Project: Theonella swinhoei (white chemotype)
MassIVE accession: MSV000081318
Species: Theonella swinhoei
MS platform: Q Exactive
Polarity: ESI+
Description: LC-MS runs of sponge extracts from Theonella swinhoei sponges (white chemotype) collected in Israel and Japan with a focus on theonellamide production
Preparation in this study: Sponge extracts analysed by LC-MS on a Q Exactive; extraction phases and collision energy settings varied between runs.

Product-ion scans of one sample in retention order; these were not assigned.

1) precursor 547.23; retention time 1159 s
105.034[0.12] | 191.106[1.00] | 192.110[0.29] | 193.113[0.11]

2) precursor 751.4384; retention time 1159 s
73.029[0.13] | 155.121[0.02] | 175.190[0.02] | 187.161[0.02] | 195.187[0.02] | 196.853[0.02] | 275.963[0.02] | 501.054[0.02] | 559.228[0.02] | 594.464[0.02] | 619.017[0.02] | 619.365[0.02] | 751.438[1.00]

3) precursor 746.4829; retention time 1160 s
173.080[0.35] | 219.175[0.08] | 267.123[0.53] | 321.133[0.72] | 322.136[0.09] | 323.185[0.31] | 339.143[0.58] | 377.197[0.70] | 395.204[0.70] | 396.209[0.08] | 415.174[0.37] | 471.237[0.26] | 472.242[0.07] | 487.195[1.00] | 488.199[0.29] | 527.298[0.44] | 528.307[0.10] | 543.257[0.62] | 544.264[0.21] | 599.322[0.52] | 600.323[0.19] | 655.388[0.08]

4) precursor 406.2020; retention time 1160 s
69.071[0.02] | 92.100[0.02] | 94.065[0.02] | 111.116[0.02] | 149.023[0.11] | 195.092[0.04] | 212.118[1.00] | 213.121[0.13] | 313.144[0.07] | 406.202[0.22]

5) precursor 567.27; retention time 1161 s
105.034[0.10] | 106.037[0.05] | 191.106[1.00] | 192.110[0.84] | 193.112[0.35] | 194.116[0.06]

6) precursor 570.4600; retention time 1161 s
89.060[0.04] | 92.099[0.14] | 105.034[0.28] | 123.044[0.04] | 133.086[0.03] | 140.077[0.03] | 177.113[0.04] | 191.106[1.00] | 192.110[0.24] | 268.936[0.03] | 391.888[0.03]

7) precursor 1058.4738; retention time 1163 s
77.051[0.05] | 116.905[0.06] | 124.165[0.06] | 149.023[0.47] | 235.096[0.48] | 253.107[0.13] | 303.159[0.09] | 321.168[1.00] | 347.020[0.08] | 469.186[0.09] | 511.047[0.07] | 555.263[0.12] | 842.220[0.08]

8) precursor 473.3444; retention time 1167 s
73.029[0.05] | 92.106[0.11] | 133.087[0.03] | 172.900[0.03] | 440.413[0.06] | 441.413[0.04] | 473.344[1.00]

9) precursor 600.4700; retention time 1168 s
88.931[0.06] | 89.060[0.72] | 92.106[0.14] | 133.086[0.59] | 177.112[0.33] | 288.009[0.08] | 291.193[1.00] | 347.218[0.15] | 415.251[0.12]

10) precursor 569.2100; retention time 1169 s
85.091[0.05] | 89.060[0.38] | 92.100[0.15] | 133.086[0.45] | 177.112[0.08] | 191.107[0.08] | 371.225[0.11] | 569.215[1.00]

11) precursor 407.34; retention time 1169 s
89.060[0.08] | 92.100[0.06] | 133.086[0.04] | 195.123[0.10] | 212.118[1.00] | 213.121[0.21] | 254.022[0.02] | 313.144[0.09]

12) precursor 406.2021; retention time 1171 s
195.092[0.03] | 212.118[1.00] | 213.121[0.14] | 313.144[0.07] | 314.147[0.02] | 406.202[0.25]

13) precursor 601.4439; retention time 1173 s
62.043[0.02] | 89.060[0.14] | 133.086[0.14] | 177.112[0.04] | 291.192[0.50] | 292.197[0.03] | 347.219[0.10] | 399.479[0.03] | 601.443[1.00]

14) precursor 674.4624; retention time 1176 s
219.174[0.04] | 267.122[0.88] | 268.127[0.08] | 323.185[1.00] | 324.189[0.17] | 379.246[0.05] | 415.174[0.53] | 416.179[0.11] | 433.185[0.31] | 434.188[0.07] | 471.237[0.33] | 472.243[0.10] | 489.247[0.05] | 527.300[0.37] | 528.303[0.12] | 583.355[0.02]

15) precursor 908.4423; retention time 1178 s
129.055[0.05] | 132.930[0.04] | 191.106[1.00] | 192.110[0.08] | 197.924[0.05] | 215.128[0.16] | 217.847[0.04] | 235.098[0.07] | 239.215[0.05] | 301.200[0.71] | 425.195[0.21] | 449.222[0.07]

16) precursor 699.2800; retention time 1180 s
137.965[0.01] | 148.084[0.01] | 235.096[0.11] | 239.039[0.01] | 381.152[0.01] | 423.483[0.01] | 449.216[0.15] | 535.290[0.17] | 683.307[0.13] | 699.276[1.00]

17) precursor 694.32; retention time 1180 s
101.013[0.03] | 105.034[0.21] | 149.023[0.05] | 191.107[1.00] | 192.110[0.16] | 217.086[0.04] | 235.096[0.16] | 253.107[0.04] | 321.169[0.39] | 357.133[0.03] | 383.110[0.13] | 401.124[0.04] | 425.196[0.18] | 469.186[0.23] | 533.679[0.03] | 555.257[0.21] | 556.263[0.06] | 573.210[0.05] | 574.216[0.03] | 659.286[0.16]

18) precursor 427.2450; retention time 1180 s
57.071[0.04] | 92.099[0.22] | 167.104[0.20] | 177.130[0.06] | 194.145[0.04] | 218.938[0.05] | 240.898[0.04] | 301.142[0.06] | 315.118[0.21] | 427.245[1.00]

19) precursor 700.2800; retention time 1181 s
110.845[0.01] | 191.106[0.01] | 215.128[0.01] | 235.096[0.07] | 259.169[0.02] | 303.155[0.01] | 321.169[0.01] | 350.683[0.01] | 449.217[0.11] | 450.223[0.04] | 527.236[0.01] | 535.291[0.11] | 536.291[0.04] | 587.414[0.01] | 613.210[0.01] | 683.305[0.08] | 684.310[0.03] | 700.280[1.00]

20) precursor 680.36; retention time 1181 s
188.094[0.17] | 261.007[0.21] | 449.219[0.34] | 551.330[0.71] | 566.741[0.22] | 607.389[0.30] | 663.336[1.00] | 664.349[0.26]

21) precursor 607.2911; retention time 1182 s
134.088[0.01] | 205.137[0.02] | 262.229[0.02] | 360.821[0.02] | 449.170[0.02] | 547.268[0.15] | 548.271[0.03] | 607.290[1.00]

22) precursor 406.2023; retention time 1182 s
92.107[0.03] | 119.060[0.03] | 127.112[0.04] | 195.091[0.04] | 212.118[1.00] | 213.122[0.14] | 313.145[0.08] | 406.202[0.21]

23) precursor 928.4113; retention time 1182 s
69.071[0.11] | 92.106[0.08] | 105.034[0.11] | 123.044[0.03] | 149.023[0.42] | 163.805[0.03] | 191.106[1.00] | 192.109[0.10] | 209.117[0.02] | 217.085[0.04] | 221.253[0.03] | 235.096[0.48] | 236.101[0.03] | 321.169[0.59] | 322.172[0.06] | 364.071[0.02] | 425.196[0.40] | 426.200[0.05]

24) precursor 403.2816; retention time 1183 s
88.039[0.04] | 89.985[0.04] | 92.107[0.09] | 107.967[0.11] | 109.101[0.04] | 121.102[0.04] | 127.112[0.08] | 403.282[1.00]

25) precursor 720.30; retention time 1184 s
149.023[0.29] | 167.034[0.10] | 217.085[0.10] | 235.096[0.39] | 236.099[0.04] | 253.106[0.23] | 303.158[0.22] | 321.169[0.82] | 322.172[0.16] | 339.178[0.05] | 340.182[0.03] | 364.986[0.02] | 407.244[0.03] | 469.184[0.41] | 470.188[0.12] | 537.673[0.03] | 555.258[1.00] | 556.260[0.26] | 563.503[0.08] | 564.505[0.11] | 703.272[0.23] | 704.276[0.10]

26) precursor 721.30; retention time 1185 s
149.023[0.36] | 167.034[0.22] | 191.106[0.05] | 213.178[0.04] | 217.086[0.16] | 235.096[0.68] | 236.100[0.06] | 253.107[0.28] | 303.159[0.31] | 321.169[0.88] | 322.173[0.20] | 339.180[0.09] | 397.275[0.05] | 469.185[0.51] | 470.187[0.21] | 555.259[1.00] | 556.260[0.57] | 557.265[0.06] | 578.444[0.05] | 703.271[0.29] | 704.275[0.07] | 719.423[0.05]

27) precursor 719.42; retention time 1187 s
149.023[0.21] | 167.034[0.11] | 217.085[0.05] | 235.096[0.31] | 253.106[0.14] | 302.840[0.02] | 303.159[0.16] | 321.169[0.61] | 339.178[0.04] | 407.245[0.03] | 431.904[0.03] | 469.185[0.33] | 537.249[0.03] | 555.257[1.00] | 563.503[0.34] | 564.507[0.17] | 577.513[0.11] | 578.514[0.03] | 603.420[0.03] | 703.270[0.27] | 719.423[0.73]

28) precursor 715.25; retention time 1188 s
165.858[0.03] | 191.105[0.03] | 192.125[0.03] | 200.101[0.03] | 245.966[0.03] | 307.128[0.11] | 418.089[0.02] | 473.191[0.12] | 575.503[1.00]

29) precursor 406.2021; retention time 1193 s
149.024[0.03] | 195.092[0.04] | 212.118[1.00] | 213.121[0.15] | 313.145[0.07] | 406.203[0.27]

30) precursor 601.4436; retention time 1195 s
89.060[0.08] | 133.086[0.09] | 138.995[0.02] | 145.897[0.02] | 177.112[0.03] | 291.192[0.32] | 347.219[0.11] | 601.443[1.00]

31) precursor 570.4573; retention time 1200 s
89.060[1.00] | 133.086[0.81] | 177.112[0.15] | 267.237[0.06] | 362.064[0.06] | 371.226[0.09]

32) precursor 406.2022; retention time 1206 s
195.091[0.04] | 212.118[1.00] | 213.121[0.13] | 313.144[0.07] | 406.203[0.21]

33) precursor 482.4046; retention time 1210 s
57.071[0.02] | 89.060[1.00] | 90.064[0.03] | 107.070[0.04] | 133.086[0.79] | 134.089[0.04] | 146.161[0.02] | 177.112[0.27] | 195.124[0.03] | 196.062[0.02] | 239.149[0.03] | 283.175[0.39] | 374.916[0.03]

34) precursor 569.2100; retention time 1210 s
89.060[0.25] | 92.099[0.02] | 120.932[0.01] | 133.086[0.34] | 161.202[0.01] | 177.112[0.15] | 186.848[0.01] | 191.106[0.06] | 221.139[0.01] | 239.150[0.01] | 283.175[0.01] | 285.242[0.01] | 327.201[0.03] | 371.227[0.14] | 569.214[1.00]

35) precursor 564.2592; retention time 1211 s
69.071[0.07] | 105.034[0.15] | 123.044[0.03] | 191.106[1.00] | 192.110[0.12] | 235.096[0.05] | 357.132[0.07] | 425.195[0.25] | 426.199[0.07]

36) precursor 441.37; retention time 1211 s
69.046[0.09] | 89.060[0.13] | 106.083[0.07] | 110.104[0.07] | 128.982[0.07] | 133.087[0.07] | 149.961[0.07] | 167.081[0.06] | 423.365[0.16] | 441.372[1.00]

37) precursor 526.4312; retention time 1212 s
87.044[0.02] | 89.060[1.00] | 90.064[0.05] | 107.071[0.03] | 133.086[0.99] | 134.090[0.02] | 177.112[0.25] | 191.106[0.02] | 195.122[0.02] | 221.139[0.05] | 239.148[0.03] | 283.175[0.05] | 327.201[0.25] | 328.204[0.03]

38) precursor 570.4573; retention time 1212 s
69.070[0.04] | 85.102[0.03] | 89.060[1.00] | 105.034[0.06] | 131.070[0.03] | 133.086[0.97] | 177.112[0.33] | 191.107[0.76] | 192.110[0.11] | 193.117[0.03] | 221.138[0.04] | 371.228[0.11]

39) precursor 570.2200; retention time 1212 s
89.060[0.14] | 105.034[0.03] | 133.086[0.18] | 177.112[0.07] | 191.107[0.14] | 192.110[0.02] | 283.175[0.01] | 371.227[0.07] | 570.217[1.00]

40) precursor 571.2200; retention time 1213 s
89.060[0.31] | 105.034[0.03] | 133.086[0.39] | 134.089[0.03] | 177.112[0.14] | 178.115[0.03] | 191.106[0.13] | 192.110[0.09] | 283.177[0.02] | 371.227[0.12] | 372.230[0.02] | 571.220[1.00]

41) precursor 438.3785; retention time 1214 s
89.060[1.00] | 90.064[0.04] | 107.071[0.02] | 133.086[0.94] | 134.090[0.06] | 151.096[0.08] | 177.112[0.15] | 195.123[0.07] | 239.148[0.76] | 240.153[0.06]

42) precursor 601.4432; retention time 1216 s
89.060[0.11] | 110.950[0.04] | 168.887[0.06] | 180.026[0.04] | 291.192[0.58] | 347.220[0.10] | 500.916[0.05] | 601.441[1.00]

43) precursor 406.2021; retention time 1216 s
195.092[0.05] | 212.118[1.00] | 213.121[0.13] | 313.145[0.08] | 406.202[0.24]

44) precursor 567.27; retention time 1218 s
92.100[0.13] | 105.034[0.35] | 130.950[0.05] | 154.882[0.05] | 191.106[1.00] | 192.110[0.95] | 193.113[0.49] | 265.122[0.06] | 289.756[0.06] | 330.927[0.06] | 359.138[0.07] | 426.199[0.25] | 427.200[0.48] | 565.717[0.07]

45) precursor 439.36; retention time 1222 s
71.086[0.03] | 85.102[0.02] | 89.060[0.77] | 90.064[0.03] | 133.086[0.85] | 134.089[0.08] | 151.096[0.09] | 177.112[0.14] | 195.122[0.07] | 239.148[1.00] | 240.152[0.16] | 315.267[0.02] | 383.308[0.02] | 421.351[0.05]

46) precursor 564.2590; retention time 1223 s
69.071[0.10] | 94.865[0.02] | 105.034[0.20] | 191.106[1.00] | 192.110[0.10] | 235.098[0.02] | 303.156[0.02] | 357.132[0.05] | 425.195[0.39] | 426.199[0.12]

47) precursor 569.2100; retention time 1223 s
89.060[0.79] | 92.107[0.04] | 131.070[0.02] | 133.086[1.00] | 177.112[0.36] | 191.106[0.04] | 221.137[0.06] | 239.149[0.03] | 283.175[0.04] | 327.201[0.07] | 371.227[0.49] | 569.214[0.70]

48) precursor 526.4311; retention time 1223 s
89.060[0.98] | 133.086[1.00] | 134.090[0.03] | 141.970[0.02] | 177.112[0.33] | 221.139[0.03] | 239.148[0.03] | 283.176[0.02] | 300.362[0.02] | 327.200[0.27] | 495.336[0.02]

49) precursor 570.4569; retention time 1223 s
69.986[0.02] | 70.947[0.02] | 71.086[0.02] | 75.950[0.02] | 87.045[0.02] | 89.060[1.00] | 92.099[0.03] | 93.903[0.02] | 102.105[0.02] | 133.086[0.97] | 134.089[0.04] | 177.112[0.35] | 283.175[0.04] | 298.756[0.03] | 371.228[0.13]

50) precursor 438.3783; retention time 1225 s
57.071[0.03] | 71.086[0.03] | 80.949[0.03] | 85.102[0.04] | 89.060[0.93] | 90.063[0.03] | 107.071[0.03] | 133.086[1.00] | 151.096[0.08] | 177.112[0.17] | 195.123[0.08] | 239.149[0.71] | 240.152[0.07]

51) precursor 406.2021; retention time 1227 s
195.092[0.04] | 212.118[1.00] | 213.121[0.15] | 313.145[0.10] | 406.202[0.24]

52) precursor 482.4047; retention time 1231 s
71.086[0.03] | 89.060[1.00] | 90.064[0.06] | 107.071[0.02] | 133.086[0.91] | 134.089[0.02] | 177.112[0.32] | 195.123[0.08] | 239.148[0.07] | 283.175[0.49] | 284.178[0.06]

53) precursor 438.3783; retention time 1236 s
57.070[0.03] | 89.060[0.88] | 90.064[0.03] | 92.099[0.04] | 133.086[1.00] | 134.089[0.08] | 151.097[0.10] | 177.112[0.21] | 195.122[0.09] | 216.922[0.03] | 239.149[0.83] | 240.152[0.05] | 320.767[0.03] | 385.413[0.03]

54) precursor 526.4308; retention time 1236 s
73.065[0.03] | 79.872[0.03] | 85.029[0.04] | 89.060[0.96] | 133.086[1.00] | 177.112[0.35] | 227.074[0.04] | 327.200[0.27] | 416.740[0.04]

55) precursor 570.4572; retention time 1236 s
89.060[1.00] | 133.086[0.96] | 177.112[0.24] | 217.971[0.06] | 376.337[0.06] | 432.894[0.05]

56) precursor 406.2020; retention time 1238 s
92.107[0.02] | 212.118[1.00] | 213.121[0.15] | 313.143[0.09] | 406.203[0.26]

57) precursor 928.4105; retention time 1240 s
69.070[0.11] | 149.023[0.82] | 191.106[0.44] | 191.911[0.06] | 217.085[0.08] | 235.096[0.62] | 303.156[0.07] | 321.168[0.49] | 332.671[0.06] | 357.133[0.12] | 379.218[0.06] | 379.466[0.06] | 425.195[1.00] | 426.198[0.24] | 653.638[0.07] | 659.282[0.22]

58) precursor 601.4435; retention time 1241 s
63.058[0.05] | 89.060[0.23] | 133.086[0.08] | 291.193[0.37] | 601.443[1.00]

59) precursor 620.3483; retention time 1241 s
73.029[1.00] | 89.060[0.15] | 92.106[0.24] | 205.106[0.09]

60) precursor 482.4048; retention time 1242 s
89.060[0.87] | 92.100[0.08] | 133.086[1.00] | 134.090[0.05] | 177.112[0.26] | 283.175[0.40]
